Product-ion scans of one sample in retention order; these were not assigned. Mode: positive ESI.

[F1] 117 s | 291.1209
| m/z | rel. int. |
|---|---|
| 83.0302 | 57 |
| 84.0388 | 280 |
| 112.0371 | 64 |
| 116.0327 | 60 |
| 145.0558 | 42 |
| 171.0551 | 991 |
| 172.0619 | 260 |
| 185.0865 | 66 |
| 187.1030 | 60 |
| 203.0997 | 421 |
| 204.1017 | 56 |
| 213.0867 | 43 |
| 214.0937 | 88 |
| 231.0944 | 344 |
| 241.0797 | 65 |
| 245.1126 | 46 |
| 273.1064 | 112 |
| 291.1215 | 999 |

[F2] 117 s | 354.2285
| m/z | rel. int. |
|---|---|
| 95.0320 | 288 |
| 120.0571 | 51 |
| 167.0599 | 70 |
| 168.0440 | 66 |
| 178.0533 | 53 |
| 207.1304 | 48 |
| 249.1450 | 121 |
| 251.1597 | 999 |
| 252.1651 | 106 |
| 267.1548 | 40 |
| 310.2365 | 237 |
| 354.2250 | 51 |

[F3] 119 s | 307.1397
| m/z | rel. int. |
|---|---|
| 81.0397 | 59 |
| 86.0662 | 74 |
| 95.0588 | 79 |
| 110.0428 | 64 |
| 130.0252 | 62 |
| 133.0390 | 60 |
| 133.0757 | 67 |
| 145.0759 | 63 |
| 153.0706 | 67 |
| 161.1091 | 74 |
| 188.0532 | 75 |
| 245.0600 | 66 |
| 248.1062 | 64 |
| 262.1646 | 185 |
| 263.1681 | 104 |
| 289.1256 | 61 |
| 305.1438 | 114 |
| 307.1394 | 999 |

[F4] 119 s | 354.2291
| m/z | rel. int. |
|---|---|
| 95.0312 | 258 |
| 133.0532 | 48 |
| 145.0780 | 41 |
| 167.0594 | 48 |
| 168.0442 | 128 |
| 173.1105 | 42 |
| 178.0524 | 61 |
| 207.1308 | 111 |
| 249.1420 | 63 |
| 251.1597 | 999 |
| 252.1636 | 113 |
| 290.1621 | 91 |
| 310.2369 | 209 |

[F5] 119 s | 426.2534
| m/z | rel. int. |
|---|---|
| 70.0332 | 60 |
| 95.0315 | 219 |
| 113.0441 | 300 |
| 140.0422 | 51 |
| 150.0669 | 41 |
| 155.0577 | 49 |
| 305.1743 | 83 |
| 311.1036 | 45 |
| 323.1858 | 999 |
| 324.1902 | 281 |
| 339.1805 | 49 |
| 343.1552 | 83 |
| 382.2604 | 951 |
| 383.2632 | 131 |

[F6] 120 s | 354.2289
| m/z | rel. int. |
|---|---|
| 95.0312 | 251 |
| 167.0583 | 40 |
| 168.0438 | 84 |
| 178.0526 | 70 |
| 207.1328 | 85 |
| 249.1431 | 67 |
| 251.1597 | 999 |
| 252.1632 | 148 |
| 290.1625 | 74 |
| 310.2367 | 236 |

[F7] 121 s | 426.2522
| m/z | rel. int. |
|---|---|
| 95.0317 | 165 |
| 113.0434 | 180 |
| 140.0432 | 47 |
| 216.1112 | 51 |
| 227.1074 | 42 |
| 305.1746 | 75 |
| 323.1850 | 999 |
| 324.1874 | 196 |
| 382.2619 | 632 |
| 383.2645 | 155 |

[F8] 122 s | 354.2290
| m/z | rel. int. |
|---|---|
| 95.0313 | 200 |
| 139.0878 | 52 |
| 168.0441 | 63 |
| 178.0508 | 83 |
| 207.1326 | 49 |
| 249.1444 | 116 |
| 251.1602 | 999 |
| 252.1638 | 81 |
| 272.1503 | 50 |
| 290.1644 | 43 |
| 310.2375 | 248 |
| 354.2284 | 49 |

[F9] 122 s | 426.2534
| m/z | rel. int. |
|---|---|
| 95.0315 | 193 |
| 113.0444 | 247 |
| 140.0434 | 72 |
| 216.1050 | 47 |
| 293.0954 | 46 |
| 305.1747 | 71 |
| 323.1852 | 999 |
| 324.1901 | 187 |
| 339.1836 | 52 |
| 343.1506 | 48 |
| 382.2621 | 905 |
| 383.2655 | 127 |

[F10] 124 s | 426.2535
| m/z | rel. int. |
|---|---|
| 95.0314 | 344 |
| 105.0437 | 41 |
| 113.0434 | 364 |
| 114.0476 | 49 |
| 129.0771 | 81 |
| 140.0441 | 77 |
| 211.1164 | 54 |
| 213.1063 | 65 |
| 305.1750 | 119 |
| 323.1856 | 999 |
| 324.1891 | 166 |
| 343.1553 | 69 |
| 382.2621 | 846 |
| 383.2661 | 254 |

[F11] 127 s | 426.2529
| m/z | rel. int. |
|---|---|
| 95.0314 | 181 |
| 113.0445 | 202 |
| 116.0436 | 67 |
| 140.0432 | 68 |
| 216.1080 | 41 |
| 305.1757 | 62 |
| 323.1847 | 999 |
| 324.1889 | 200 |
| 339.1812 | 45 |
| 345.2092 | 53 |
| 382.2605 | 856 |
| 383.2653 | 226 |
| 391.2227 | 46 |
| 426.2502 | 56 |

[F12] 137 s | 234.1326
| m/z | rel. int. |
|---|---|
| 143.0614 | 45 |
| 160.0889 | 38 |
| 174.1061 | 50 |
| 190.1029 | 912 |
| 191.1064 | 103 |
| 234.1324 | 999 |

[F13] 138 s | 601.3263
| m/z | rel. int. |
|---|---|
| 126.0288 | 183 |
| 173.1094 | 93 |
| 195.0944 | 296 |
| 213.1054 | 484 |
| 214.1094 | 92 |
| 217.1045 | 154 |
| 229.1058 | 195 |
| 247.1171 | 999 |
| 248.1225 | 163 |
| 265.1277 | 190 |
| 305.1248 | 208 |
| 307.1391 | 114 |
| 310.1647 | 526 |
| 323.1356 | 240 |
| 407.2218 | 717 |
| 408.2248 | 188 |
| 504.2774 | 236 |
| 601.3300 | 234 |

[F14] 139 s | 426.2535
| m/z | rel. int. |
|---|---|
| 95.0314 | 175 |
| 113.0444 | 144 |
| 305.1755 | 144 |
| 323.1858 | 999 |
| 324.1890 | 235 |
| 382.2616 | 623 |
| 383.2651 | 133 |

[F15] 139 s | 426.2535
| m/z | rel. int. |
|---|---|
| 95.0313 | 134 |
| 113.0440 | 100 |
| 305.1746 | 83 |
| 323.1850 | 999 |
| 324.1890 | 182 |
| 382.2615 | 588 |
| 383.2642 | 94 |

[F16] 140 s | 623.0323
| m/z | rel. int. |
|---|---|
| 269.9255 | 50 |
| 289.9297 | 40 |
| 331.9438 | 85 |
| 351.9515 | 57 |
| 393.9621 | 169 |
| 413.9707 | 97 |
| 415.9640 | 96 |
| 455.9828 | 121 |
| 457.9789 | 55 |
| 475.9897 | 160 |
| 477.9844 | 341 |
| 540.0046 | 819 |
| 541.0068 | 83 |
| 558.0167 | 240 |
| 623.0311 | 999 |

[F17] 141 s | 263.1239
| m/z | rel. int. |
|---|---|
| 70.0328 | 77 |
| 103.0263 | 121 |
| 105.0430 | 57 |
| 116.0437 | 270 |
| 117.0450 | 47 |
| 119.0583 | 55 |
| 120.0546 | 999 |
| 121.0572 | 47 |
| 131.0603 | 84 |
| 143.0612 | 90 |
| 145.0768 | 62 |
| 155.0634 | 46 |
| 156.0695 | 50 |
| 157.0789 | 69 |
| 159.0939 | 69 |
| 173.1097 | 44 |

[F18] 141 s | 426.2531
| m/z | rel. int. |
|---|---|
| 95.0319 | 168 |
| 113.0443 | 80 |
| 305.1741 | 133 |
| 323.1853 | 999 |
| 324.1893 | 211 |
| 382.2618 | 548 |
| 383.2646 | 131 |

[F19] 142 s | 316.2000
| m/z | rel. int. |
|---|---|
| 81.0396 | 81 |
| 84.0512 | 130 |
| 86.0659 | 82 |
| 95.0569 | 54 |
| 102.0633 | 999 |
| 113.0321 | 51 |
| 115.0136 | 65 |
| 123.0910 | 314 |
| 128.0821 | 91 |
| 145.0776 | 66 |
| 157.0788 | 61 |
| 159.0937 | 83 |
| 161.1098 | 52 |
| 171.0950 | 80 |
| 215.0913 | 52 |
| 247.1154 | 62 |
| 314.1667 | 46 |
| 316.2021 | 209 |

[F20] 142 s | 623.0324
| m/z | rel. int. |
|---|---|
| 129.0773 | 43 |
| 289.9303 | 60 |
| 290.9150 | 42 |
| 291.9273 | 37 |
| 331.9440 | 72 |
| 351.9492 | 55 |
| 393.9636 | 164 |
| 413.9721 | 97 |
| 415.9661 | 88 |
| 455.9814 | 123 |
| 457.9776 | 52 |
| 475.9891 | 159 |
| 477.9856 | 277 |
| 540.0043 | 733 |
| 541.0063 | 91 |
| 558.0143 | 224 |
| 623.0317 | 999 |

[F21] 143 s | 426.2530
| m/z | rel. int. |
|---|---|
| 95.0316 | 150 |
| 113.0440 | 89 |
| 305.1737 | 109 |
| 323.1854 | 999 |
| 324.1878 | 190 |
| 382.2622 | 533 |
| 383.2648 | 137 |

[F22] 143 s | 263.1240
| m/z | rel. int. |
|---|---|
| 70.0328 | 88 |
| 103.0263 | 114 |
| 116.0437 | 208 |
| 120.0549 | 999 |
| 121.0575 | 81 |
| 131.0614 | 65 |
| 142.0535 | 46 |
| 143.0613 | 76 |
| 156.0726 | 40 |
| 159.0938 | 40 |
| 183.0970 | 43 |

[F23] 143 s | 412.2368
| m/z | rel. int. |
|---|---|
| 70.0323 | 51 |
| 86.0661 | 51 |
| 95.0315 | 308 |
| 110.0449 | 89 |
| 113.0441 | 84 |
| 129.0772 | 83 |
| 130.0255 | 43 |
| 184.0535 | 45 |
| 226.0531 | 102 |
| 284.1516 | 53 |
| 291.1567 | 59 |
| 309.1696 | 999 |
| 310.1726 | 213 |
| 311.1803 | 68 |
| 330.1592 | 42 |
| 364.2116 | 66 |
| 368.2452 | 441 |
| 369.2468 | 99 |

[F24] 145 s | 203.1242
| m/z | rel. int. |
|---|---|
| 105.0425 | 536 |
| 115.0263 | 331 |
| 117.0429 | 217 |
| 119.0591 | 265 |
| 128.0371 | 692 |
| 129.0427 | 462 |
| 131.0610 | 259 |
| 141.0464 | 999 |
| 142.0526 | 718 |
| 143.0611 | 795 |
| 144.0686 | 233 |
| 153.0461 | 340 |
| 155.0636 | 790 |
| 156.0703 | 567 |
| 157.0773 | 313 |
| 159.0934 | 240 |
| 169.0790 | 218 |
| 170.0894 | 187 |

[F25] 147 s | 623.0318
| m/z | rel. int. |
|---|---|
| 129.0775 | 51 |
| 198.1036 | 40 |
| 289.9305 | 42 |
| 331.9427 | 93 |
| 338.1080 | 41 |
| 351.9503 | 64 |
| 393.9617 | 171 |
| 413.9698 | 111 |
| 415.9644 | 95 |
| 455.9820 | 117 |
| 457.9811 | 48 |
| 475.9885 | 139 |
| 477.9846 | 255 |
| 478.9811 | 47 |
| 540.0035 | 807 |
| 541.0062 | 74 |
| 558.0146 | 271 |
| 623.0315 | 999 |

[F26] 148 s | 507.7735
| m/z | rel. int. |
|---|---|
| 86.0660 | 109 |
| 110.0427 | 127 |
| 116.0454 | 171 |
| 129.0775 | 289 |
| 154.1117 | 100 |
| 205.1036 | 99 |
| 213.1044 | 140 |
| 215.0863 | 103 |
| 233.1015 | 264 |
| 238.0900 | 421 |
| 251.1120 | 168 |
| 254.1615 | 114 |
| 263.1206 | 194 |
| 265.1294 | 153 |
| 268.1394 | 999 |
| 269.1447 | 130 |
| 270.0816 | 224 |
| 365.1960 | 114 |

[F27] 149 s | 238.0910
| m/z | rel. int. |
|---|---|
| 95.0209 | 59 |
| 107.0222 | 70 |
| 121.0018 | 41 |
| 123.0181 | 70 |
| 131.0600 | 43 |
| 144.0575 | 58 |
| 148.0885 | 154 |
| 149.0001 | 999 |
| 150.0034 | 79 |
| 150.0318 | 54 |
| 164.0133 | 57 |
| 166.0280 | 486 |
| 175.0549 | 65 |
| 175.1008 | 40 |
| 190.1029 | 48 |
| 238.0909 | 153 |

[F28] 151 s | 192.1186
| m/z | rel. int. |
|---|---|
| 144.0572 | 119 |
| 145.0643 | 75 |
| 158.0739 | 156 |
| 159.0819 | 999 |
| 160.0853 | 67 |
| 174.1066 | 548 |
| 175.1099 | 49 |
| 192.1183 | 89 |

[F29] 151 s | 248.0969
| m/z | rel. int. |
|---|---|
| 86.0666 | 819 |
| 95.0565 | 258 |
| 105.0422 | 376 |
| 109.9965 | 999 |
| 119.0586 | 330 |
| 124.0139 | 259 |
| 128.0366 | 299 |
| 129.0433 | 375 |
| 131.0616 | 598 |
| 141.0476 | 254 |
| 142.0545 | 340 |
| 143.0609 | 535 |
| 155.0617 | 292 |
| 156.0753 | 345 |
| 157.0803 | 320 |
| 159.0946 | 465 |
| 166.0656 | 566 |
| 184.0763 | 491 |

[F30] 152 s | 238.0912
| m/z | rel. int. |
|---|---|
| 95.0201 | 67 |
| 107.0218 | 63 |
| 121.0026 | 44 |
| 123.0181 | 70 |
| 149.0002 | 999 |
| 150.0037 | 72 |
| 164.0118 | 57 |
| 164.9967 | 57 |
| 166.0284 | 451 |
| 175.0542 | 63 |
| 203.0512 | 52 |
| 238.0914 | 122 |

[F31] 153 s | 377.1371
| m/z | rel. int. |
|---|---|
| 172.0661 | 146 |
| 198.0477 | 50 |
| 200.0629 | 47 |
| 216.0591 | 76 |
| 243.0719 | 999 |
| 244.0748 | 125 |
| 359.1256 | 50 |
| 377.1370 | 353 |

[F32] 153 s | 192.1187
| m/z | rel. int. |
|---|---|
| 144.0573 | 121 |
| 145.0654 | 97 |
| 158.0746 | 156 |
| 159.0818 | 999 |
| 160.0857 | 68 |
| 174.1066 | 518 |
| 175.1092 | 44 |
| 192.1198 | 78 |

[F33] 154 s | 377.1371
| m/z | rel. int. |
|---|---|
| 172.0660 | 187 |
| 198.0476 | 59 |
| 200.0629 | 64 |
| 216.0595 | 101 |
| 243.0720 | 999 |
| 244.0746 | 136 |
| 359.1253 | 51 |
| 377.1369 | 333 |

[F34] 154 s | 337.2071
| m/z | rel. int. |
|---|---|
| 81.0393 | 382 |
| 91.0250 | 379 |
| 93.0406 | 395 |
| 95.0560 | 399 |
| 105.0419 | 395 |
| 107.0583 | 460 |
| 109.0377 | 400 |
| 109.0733 | 414 |
| 113.0321 | 439 |
| 119.0595 | 506 |
| 121.0750 | 780 |
| 131.0598 | 410 |
| 133.0772 | 398 |
| 137.0354 | 436 |
| 145.0768 | 496 |
| 159.0947 | 538 |
| 301.1785 | 851 |
| 319.1901 | 999 |

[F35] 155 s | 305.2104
| m/z | rel. int. |
|---|---|
| 110.0325 | 125 |
| 135.0667 | 202 |
| 136.0746 | 67 |
| 138.0301 | 125 |
| 153.0796 | 72 |
| 159.0685 | 45 |
| 163.0650 | 333 |
| 181.0763 | 46 |
| 232.1525 | 65 |
| 244.1534 | 109 |
| 259.2012 | 63 |
| 262.1654 | 122 |
| 269.1874 | 101 |
| 270.1741 | 71 |
| 287.1989 | 455 |
| 288.1866 | 100 |
| 303.1943 | 79 |
| 305.2101 | 999 |

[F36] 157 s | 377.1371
| m/z | rel. int. |
|---|---|
| 172.0659 | 178 |
| 198.0469 | 57 |
| 200.0633 | 57 |
| 216.0600 | 108 |
| 243.0721 | 999 |
| 244.0748 | 139 |
| 359.1263 | 40 |
| 375.1213 | 55 |
| 377.1367 | 302 |

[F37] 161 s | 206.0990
| m/z | rel. int. |
|---|---|
| 105.0419 | 92 |
| 119.0593 | 65 |
| 128.0367 | 215 |
| 129.0397 | 51 |
| 130.0406 | 106 |
| 131.0482 | 81 |
| 132.0556 | 62 |
| 133.0758 | 43 |
| 142.0508 | 43 |
| 143.0612 | 249 |
| 144.0590 | 122 |
| 145.0650 | 509 |
| 158.0765 | 49 |
| 160.0901 | 662 |
| 161.0927 | 56 |
| 178.1021 | 999 |
| 179.1056 | 84 |
| 206.1003 | 110 |

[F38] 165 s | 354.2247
| m/z | rel. int. |
|---|---|
| 95.0311 | 999 |
| 119.0609 | 140 |
| 121.0744 | 139 |
| 130.0251 | 128 |
| 143.0610 | 194 |
| 154.1100 | 162 |
| 159.0937 | 172 |
| 161.1109 | 122 |
| 171.0961 | 141 |
| 173.1107 | 210 |
| 183.0949 | 133 |
| 189.1067 | 145 |
| 251.1597 | 905 |
| 272.1478 | 126 |
| 279.6897 | 150 |
| 310.2365 | 186 |
| 336.1712 | 230 |
| 352.1660 | 126 |

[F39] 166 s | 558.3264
| m/z | rel. int. |
|---|---|
| 70.0327 | 310 |
| 86.0668 | 472 |
| 129.0768 | 461 |
| 154.1109 | 850 |
| 155.9893 | 341 |
| 173.1105 | 321 |
| 198.1043 | 999 |
| 213.1079 | 356 |
| 229.1000 | 303 |
| 231.1198 | 310 |
| 271.1395 | 340 |
| 305.2095 | 437 |
| 307.1393 | 651 |
| 343.1907 | 303 |
| 453.2526 | 624 |
| 455.2701 | 404 |
| 512.3259 | 957 |
| 514.3433 | 470 |

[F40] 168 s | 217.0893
| m/z | rel. int. |
|---|---|
| 83.0188 | 410 |
| 99.0154 | 102 |
| 101.0317 | 228 |
| 105.0423 | 53 |
| 111.0169 | 605 |
| 112.0210 | 42 |
| 113.0329 | 205 |
| 127.0499 | 180 |
| 131.0610 | 46 |
| 137.0354 | 40 |
| 143.0617 | 48 |
| 145.0772 | 41 |
| 155.0477 | 999 |
| 156.0697 | 67 |
| 157.0775 | 47 |
| 173.0596 | 403 |
| 217.0894 | 67 |

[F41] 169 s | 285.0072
| m/z | rel. int. |
|---|---|
| 92.0203 | 715 |
| 108.0171 | 999 |
| 109.0204 | 42 |
| 110.0333 | 63 |
| 129.9915 | 107 |
| 155.9888 | 849 |
| 156.9911 | 40 |

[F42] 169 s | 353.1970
| m/z | rel. int. |
|---|---|
| 84.0141 | 205 |
| 105.0420 | 99 |
| 119.0592 | 72 |
| 130.0249 | 999 |
| 131.0280 | 60 |
| 147.0531 | 387 |
| 161.1104 | 147 |
| 171.0953 | 48 |
| 189.1076 | 127 |
| 317.1741 | 88 |
| 335.1857 | 93 |
| 353.1973 | 70 |

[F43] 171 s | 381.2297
| m/z | rel. int. |
|---|---|
| 84.0506 | 606 |
| 119.0584 | 354 |
| 130.0617 | 538 |
| 145.0410 | 544 |
| 147.0905 | 448 |
| 159.0953 | 400 |
| 161.1112 | 416 |
| 171.0962 | 591 |
| 173.1114 | 616 |
| 189.1077 | 999 |
| 201.1079 | 650 |
| 217.1049 | 531 |
| 219.1191 | 479 |
| 230.1359 | 449 |
| 277.1786 | 547 |
| 364.2039 | 489 |
| 365.2000 | 455 |
| 381.2284 | 582 |

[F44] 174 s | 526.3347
| m/z | rel. int. |
|---|---|
| 119.0603 | 97 |
| 154.1117 | 111 |
| 173.1117 | 310 |
| 189.1084 | 122 |
| 191.1230 | 284 |
| 198.1050 | 108 |
| 201.1093 | 176 |
| 209.1358 | 122 |
| 219.1205 | 632 |
| 237.1324 | 596 |
| 238.1374 | 110 |
| 277.1270 | 999 |
| 334.1539 | 100 |
| 421.2630 | 394 |
| 423.2783 | 112 |
| 480.3386 | 333 |
| 481.3429 | 93 |
| 482.3529 | 122 |

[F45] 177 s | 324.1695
| m/z | rel. int. |
|---|---|
| 126.0293 | 92 |
| 154.0271 | 999 |
| 175.1272 | 106 |
| 182.0244 | 146 |
| 185.1138 | 82 |
| 187.1274 | 164 |
| 213.1087 | 85 |
| 214.1408 | 171 |
| 232.1534 | 149 |
| 242.1386 | 423 |
| 260.1496 | 605 |
| 278.1613 | 78 |
| 288.1461 | 183 |
| 304.1950 | 109 |
| 305.1809 | 90 |
| 306.1577 | 150 |
| 322.2065 | 118 |
| 324.1687 | 143 |

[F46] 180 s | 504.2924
| m/z | rel. int. |
|---|---|
| 95.0317 | 424 |
| 110.0450 | 278 |
| 113.0436 | 264 |
| 156.0549 | 290 |
| 186.0853 | 266 |
| 201.1089 | 248 |
| 217.1054 | 683 |
| 235.1162 | 392 |
| 252.1440 | 999 |
| 263.1106 | 349 |
| 296.1725 | 271 |
| 303.1915 | 278 |
| 316.1435 | 260 |
| 354.1699 | 380 |
| 403.2498 | 401 |
| 460.3144 | 279 |
| 462.3269 | 908 |
| 463.3313 | 250 |

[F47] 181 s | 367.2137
| m/z | rel. int. |
|---|---|
| 84.0140 | 138 |
| 105.0424 | 187 |
| 107.0580 | 270 |
| 119.0591 | 439 |
| 130.0247 | 999 |
| 133.0766 | 279 |
| 147.0536 | 520 |
| 157.0785 | 186 |
| 159.0942 | 139 |
| 161.0735 | 154 |
| 161.1103 | 598 |
| 170.0879 | 129 |
| 173.1113 | 329 |
| 175.1273 | 601 |
| 185.1125 | 286 |
| 203.1244 | 470 |
| 221.1361 | 174 |
| 367.2128 | 212 |

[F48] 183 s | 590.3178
| m/z | rel. int. |
|---|---|
| 95.0320 | 64 |
| 154.1114 | 959 |
| 155.1142 | 88 |
| 198.1053 | 204 |
| 228.1222 | 61 |
| 246.1335 | 225 |
| 248.1485 | 49 |
| 253.0664 | 72 |
| 288.1832 | 53 |
| 303.1953 | 147 |
| 305.2104 | 87 |
| 321.2058 | 263 |
| 330.1611 | 64 |
| 375.1828 | 74 |
| 546.3260 | 999 |
| 547.3298 | 356 |
| 548.3312 | 56 |
| 590.3177 | 162 |

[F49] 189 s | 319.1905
| m/z | rel. int. |
|---|---|
| 81.0395 | 111 |
| 123.0913 | 680 |
| 135.0927 | 132 |
| 149.0477 | 303 |
| 151.0638 | 143 |
| 164.0490 | 322 |
| 165.0449 | 112 |
| 181.0768 | 155 |
| 220.1522 | 164 |
| 230.1372 | 469 |
| 242.1380 | 143 |
| 248.1492 | 999 |
| 257.1862 | 103 |
| 258.1708 | 111 |
| 260.1501 | 870 |
| 285.1831 | 295 |
| 286.1674 | 123 |
| 303.1945 | 667 |

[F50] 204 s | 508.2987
| m/z | rel. int. |
|---|---|
| 95.0318 | 261 |
| 113.0443 | 387 |
| 154.1109 | 187 |
| 189.1080 | 74 |
| 198.1043 | 71 |
| 210.0948 | 65 |
| 403.2513 | 999 |
| 404.2548 | 285 |
| 405.2681 | 486 |
| 406.2710 | 118 |
| 407.2838 | 315 |
| 408.2876 | 64 |
| 462.3277 | 865 |
| 463.3304 | 219 |
| 464.3419 | 349 |
| 465.3462 | 116 |
| 466.3590 | 362 |
| 508.2975 | 88 |

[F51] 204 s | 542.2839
| m/z | rel. int. |
|---|---|
| 130.0248 | 180 |
| 147.0532 | 163 |
| 200.0885 | 270 |
| 226.0696 | 124 |
| 244.0815 | 999 |
| 245.0849 | 186 |
| 248.1498 | 105 |
| 272.0782 | 189 |
| 333.2222 | 151 |
| 350.2023 | 381 |
| 352.2181 | 147 |
| 377.2141 | 367 |
| 378.2094 | 147 |
| 395.2256 | 278 |
| 396.2119 | 338 |
| 413.2372 | 128 |
| 498.2927 | 249 |
| 542.2836 | 470 |

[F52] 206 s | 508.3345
| m/z | rel. int. |
|---|---|
| 95.0315 | 154 |
| 113.0441 | 344 |
| 403.2523 | 41 |
| 405.2678 | 999 |
| 406.2710 | 277 |
| 407.2803 | 111 |
| 464.3432 | 866 |
| 465.3462 | 269 |
| 466.3567 | 123 |

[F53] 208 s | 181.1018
| m/z | rel. int. |
|---|---|
| 77.0077 | 98 |
| 79.0236 | 172 |
| 91.0247 | 201 |
| 93.0406 | 196 |
| 95.0196 | 70 |
| 95.0564 | 66 |
| 103.0255 | 129 |
| 105.0166 | 78 |
| 105.0424 | 943 |
| 106.0490 | 130 |
| 107.0582 | 71 |
| 119.0593 | 205 |
| 121.0751 | 999 |
| 122.0800 | 47 |
| 123.0547 | 76 |
| 133.0510 | 159 |
| 135.0916 | 52 |

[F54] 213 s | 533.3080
| m/z | rel. int. |
|---|---|
| 145.0776 | 41 |
| 161.0375 | 41 |
| 175.0543 | 69 |
| 185.1121 | 42 |
| 187.1284 | 305 |
| 188.1317 | 51 |
| 203.1246 | 121 |
| 213.1091 | 42 |
| 231.1214 | 999 |
| 232.1246 | 174 |
| 249.1331 | 838 |
| 250.1365 | 150 |
| 263.1112 | 66 |
| 291.1434 | 44 |
| 293.1584 | 73 |
| 307.1394 | 55 |

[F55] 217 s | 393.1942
| m/z | rel. int. |
|---|---|
| 84.0140 | 202 |
| 130.0247 | 999 |
| 147.0531 | 359 |
| 173.1110 | 187 |
| 201.1083 | 174 |
| 217.1051 | 420 |
| 219.1207 | 114 |
| 226.1431 | 87 |
| 229.1056 | 115 |
| 245.1019 | 193 |
| 246.1333 | 85 |
| 247.1173 | 182 |
| 282.1357 | 410 |
| 284.1515 | 234 |
| 320.2009 | 114 |
| 330.1594 | 102 |
| 374.2032 | 284 |
| 375.2063 | 102 |

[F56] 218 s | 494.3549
| m/z | rel. int. |
|---|---|
| 95.0315 | 157 |
| 113.0442 | 335 |
| 265.1404 | 118 |
| 391.2880 | 999 |
| 392.2912 | 267 |
| 450.3636 | 770 |
| 451.3671 | 238 |

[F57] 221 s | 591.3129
| m/z | rel. int. |
|---|---|
| 271.1165 | 243 |
| 272.1198 | 41 |
| 289.1286 | 394 |
| 290.1324 | 65 |
| 291.1433 | 78 |
| 305.1237 | 82 |
| 306.1279 | 46 |
| 307.1396 | 999 |
| 308.1431 | 156 |
| 321.1559 | 498 |
| 322.1598 | 91 |
| 323.1705 | 67 |
| 450.3642 | 49 |

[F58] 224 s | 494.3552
| m/z | rel. int. |
|---|---|
| 95.0315 | 252 |
| 113.0441 | 279 |
| 161.1113 | 83 |
| 173.1114 | 91 |
| 189.1077 | 123 |
| 217.1046 | 126 |
| 242.1348 | 112 |
| 243.1202 | 73 |
| 248.1504 | 79 |
| 251.1236 | 85 |
| 277.2020 | 80 |
| 374.2037 | 170 |
| 391.2878 | 999 |
| 392.2141 | 393 |
| 392.2920 | 249 |
| 393.2180 | 91 |
| 450.3637 | 617 |
| 451.3663 | 191 |

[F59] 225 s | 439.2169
| m/z | rel. int. |
|---|---|
| 131.0601 | 75 |
| 146.0367 | 350 |
| 159.0689 | 103 |
| 171.0960 | 203 |
| 173.1116 | 116 |
| 188.0510 | 999 |
| 189.0542 | 132 |
| 189.1070 | 99 |
| 205.0786 | 83 |
| 217.1047 | 255 |
| 235.1160 | 116 |
| 252.1438 | 105 |
| 260.1501 | 84 |
| 294.0847 | 75 |
| 316.2167 | 68 |
| 393.2101 | 69 |
| 437.2599 | 118 |
| 439.2188 | 75 |

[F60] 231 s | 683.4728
| m/z | rel. int. |
|---|---|
| 351.2049 | 170 |
| 353.2207 | 999 |
| 354.2240 | 225 |

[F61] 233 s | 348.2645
| m/z | rel. int. |
|---|---|
| 105.0421 | 69 |
| 107.0579 | 82 |
| 109.0739 | 204 |
| 119.0594 | 78 |
| 155.0840 | 178 |
| 171.0948 | 68 |
| 173.1100 | 162 |
| 217.1049 | 231 |
| 228.1214 | 71 |
| 245.1025 | 107 |
| 284.1534 | 107 |
| 284.1879 | 999 |
| 285.1904 | 185 |
| 300.1484 | 65 |
| 302.1996 | 720 |
| 303.2025 | 124 |
| 312.1477 | 73 |
| 330.1969 | 85 |

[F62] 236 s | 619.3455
| m/z | rel. int. |
|---|---|
| 289.1285 | 380 |
| 290.1316 | 63 |
| 314.1618 | 44 |
| 321.1564 | 999 |
| 322.1596 | 194 |
| 323.1667 | 41 |
| 327.2038 | 50 |
| 540.0043 | 103 |

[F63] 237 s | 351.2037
| m/z | rel. int. |
|---|---|
| 98.0315 | 372 |
| 121.0751 | 172 |
| 159.0954 | 154 |
| 173.1115 | 333 |
| 180.0454 | 216 |
| 182.0609 | 141 |
| 201.1078 | 160 |
| 246.1315 | 146 |
| 258.1707 | 134 |
| 286.1671 | 435 |
| 303.2040 | 127 |
| 304.1777 | 159 |
| 306.2300 | 129 |
| 318.1958 | 254 |
| 319.1984 | 123 |
| 332.1756 | 186 |
| 349.1889 | 370 |
| 351.2042 | 999 |

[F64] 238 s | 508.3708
| m/z | rel. int. |
|---|---|
| 95.0313 | 379 |
| 328.2165 | 62 |
| 405.3042 | 999 |
| 406.3069 | 291 |
| 464.3790 | 706 |
| 465.3819 | 227 |

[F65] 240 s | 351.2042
| m/z | rel. int. |
|---|---|
| 70.0331 | 74 |
| 98.0317 | 326 |
| 99.0353 | 30 |
| 105.0412 | 14 |
| 107.0576 | 15 |
| 109.0743 | 18 |
| 161.1103 | 15 |
| 173.1107 | 23 |
| 189.1087 | 30 |
| 197.0302 | 18 |
| 201.1091 | 21 |
| 215.0418 | 23 |
| 217.1045 | 40 |
| 233.0542 | 25 |
| 235.1167 | 26 |
| 241.0889 | 14 |
| 349.1881 | 50 |
| 351.2045 | 999 |

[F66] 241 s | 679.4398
| m/z | rel. int. |
|---|---|
| 98.0316 | 360 |
| 235.1164 | 53 |
| 349.1896 | 94 |
| 351.2049 | 999 |
| 352.2082 | 198 |
| 353.2198 | 235 |
| 367.1708 | 41 |
| 372.1699 | 115 |

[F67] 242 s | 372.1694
| m/z | rel. int. |
|---|---|
| 70.0334 | 41 |
| 98.0320 | 163 |
| 120.0161 | 44 |
| 138.0284 | 228 |
| 231.1190 | 68 |
| 257.1000 | 866 |
| 258.1037 | 127 |
| 259.1135 | 55 |
| 275.1120 | 588 |
| 276.1148 | 61 |
| 303.1081 | 104 |
| 328.1773 | 357 |
| 329.1815 | 57 |
| 354.1584 | 375 |
| 355.1627 | 58 |
| 358.2288 | 66 |
| 370.1917 | 46 |
| 372.1692 | 999 |

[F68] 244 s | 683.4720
| m/z | rel. int. |
|---|---|
| 351.2046 | 161 |
| 353.2207 | 999 |
| 354.2241 | 214 |

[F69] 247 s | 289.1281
| m/z | rel. int. |
|---|---|
| 93.0420 | 207 |
| 95.0207 | 246 |
| 105.0426 | 313 |
| 107.0586 | 221 |
| 117.0434 | 267 |
| 119.0589 | 274 |
| 131.0612 | 445 |
| 145.0769 | 246 |
| 159.0583 | 403 |
| 159.0947 | 237 |
| 163.0906 | 207 |
| 173.1108 | 228 |
| 187.0918 | 383 |
| 204.1197 | 312 |
| 231.1206 | 210 |
| 244.1558 | 202 |
| 272.1509 | 999 |
| 273.1551 | 295 |

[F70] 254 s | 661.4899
| m/z | rel. int. |
|---|---|
| 277.2026 | 54 |
| 295.2145 | 50 |
| 328.1777 | 999 |
| 329.1811 | 247 |
| 330.1830 | 44 |
| 333.1932 | 426 |
| 334.1956 | 77 |
| 335.2081 | 58 |
| 349.1884 | 129 |
| 351.2044 | 180 |
| 353.2199 | 379 |
| 354.2240 | 75 |
| 367.2365 | 53 |

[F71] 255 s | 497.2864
| m/z | rel. int. |
|---|---|
| 173.1105 | 45 |
| 175.0540 | 43 |
| 175.1275 | 183 |
| 185.1119 | 107 |
| 187.1283 | 90 |
| 201.1089 | 44 |
| 203.1247 | 403 |
| 204.1282 | 61 |
| 213.1099 | 115 |
| 231.1214 | 351 |
| 232.1248 | 71 |
| 249.1333 | 999 |
| 250.1369 | 169 |

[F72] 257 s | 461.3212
| m/z | rel. int. |
|---|---|
| 81.0392 | 964 |
| 86.0672 | 185 |
| 95.0566 | 508 |
| 109.0735 | 413 |
| 123.0904 | 186 |
| 132.0773 | 322 |
| 163.1276 | 230 |
| 164.0499 | 499 |
| 165.1420 | 999 |
| 166.1462 | 174 |
| 201.1077 | 180 |
| 276.1830 | 328 |
| 286.1656 | 190 |
| 288.1826 | 198 |
| 321.1327 | 267 |
| 425.2965 | 225 |
| 458.3233 | 281 |
| 459.3189 | 328 |

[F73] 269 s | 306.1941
| m/z | rel. int. |
|---|---|
| 70.0329 | 371 |
| 98.0314 | 999 |
| 99.0338 | 75 |
| 119.0580 | 77 |
| 121.0754 | 64 |
| 133.0771 | 46 |
| 147.0940 | 50 |
| 152.0469 | 111 |
| 152.0850 | 80 |
| 160.0905 | 82 |
| 173.1115 | 64 |
| 178.1024 | 234 |
| 258.1708 | 59 |
| 259.1684 | 55 |
| 260.1480 | 76 |
| 286.1638 | 45 |
| 287.2018 | 56 |
| 304.2142 | 65 |

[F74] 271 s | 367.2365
| m/z | rel. int. |
|---|---|
| 138.0674 | 43 |
| 173.1118 | 100 |
| 184.0775 | 125 |
| 189.1096 | 26 |
| 201.1090 | 26 |
| 202.1066 | 38 |
| 244.1921 | 33 |
| 248.1128 | 130 |
| 262.2022 | 53 |
| 272.1871 | 68 |
| 290.1985 | 143 |
| 308.2094 | 49 |
| 318.1944 | 80 |
| 319.1990 | 32 |
| 336.2081 | 115 |
| 337.2101 | 39 |
| 365.2224 | 49 |
| 367.2365 | 999 |

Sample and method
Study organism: Several mushrooms species
Instrument: impact HD
Study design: Wild mushroom fruiting bodies collected at a regional mushroom festival were profiled by untargeted LC-MS/MS to catalogue their metabolites. Samples are many different species with no treatment groups; blanks and QC runs are included.
Setting: wild collected, mushroom festival, rural
Extract: methanol
Material: mushroom fruiting body tissue
Project: Mount Pisgah Mushrooms 2019 Samples
